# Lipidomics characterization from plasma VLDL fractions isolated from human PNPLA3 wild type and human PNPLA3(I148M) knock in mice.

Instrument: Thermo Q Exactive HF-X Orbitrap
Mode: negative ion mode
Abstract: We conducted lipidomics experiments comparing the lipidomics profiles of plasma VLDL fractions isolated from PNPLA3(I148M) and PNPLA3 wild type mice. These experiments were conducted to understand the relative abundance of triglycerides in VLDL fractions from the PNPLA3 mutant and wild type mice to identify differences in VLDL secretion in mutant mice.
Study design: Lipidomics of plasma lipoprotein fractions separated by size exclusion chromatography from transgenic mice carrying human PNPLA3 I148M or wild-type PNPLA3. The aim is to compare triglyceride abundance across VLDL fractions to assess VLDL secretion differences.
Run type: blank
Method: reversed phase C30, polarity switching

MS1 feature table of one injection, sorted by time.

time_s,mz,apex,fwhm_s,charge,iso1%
1235,422.9365,1.0e5,10,-,-
1236,1011.8719,2.4e5,10,-,-
1236,539.4873,2.1e5,26,-,-
1236,591.5731,2.1e5,76,-,-
1236,1127.0073,1.7e5,8,-,-
1236,583.5022,1.7e5,20,-,-
1236,249.1187,1.5e5,43,-,-
1236,280.9670,1.5e5,10,-,-
1236,670.6311,1.2e5,12,-,-
1236,789.7460,1.2e5,7,-,-
1236,446.9065,8.9e4,10,-,-
1237,201.1130,1.5e5,7,-,-
1237,278.1109,1.1e5,14,-,-
1237,509.4400,1.1e5,12,-,-
1238,426.9512,1.7e5,156,-,-
1238,250.1592,1.4e5,12,-,-
1238,281.9435,1.2e5,5,-,-
1239,1467.9756,1.4e5,9,-,-
1239,1767.9543,1.3e5,10,-,-
1239,766.7373,1.8e5,23,-,-
1239,218.0779,1.5e5,14,-,-
1239,470.9131,1.4e5,42,-,-
1239,534.8673,1.4e5,24,-,-
1239,694.9584,1.2e5,15,-,-
1239,505.9034,1.2e5,10,-,-
1240,639.5621,1.6e5,49,-,-
1240,734.6890,1.6e5,8,-,-
1240,248.8290,1.4e5,22,-,-
1240,584.8413,1.4e5,18,-,-
1240,887.9203,1.3e5,13,-,-
1240,371.1686,1.3e5,4,-,-
1240,485.1622,1.1e5,4,-,-
1241,244.0554,2.1e5,22,-,-
1241,344.0909,1.6e5,8,-,-
1242,588.8352,2.1e5,12,-,-
1243,821.7969,1.7e5,23,-,-
1243,329.1585,1.5e5,36,-,-
1243,282.9427,1.3e5,10,-,-
1243,247.9799,1.3e5,8,-,-
1244,705.6532,2.3e5,75,-,-
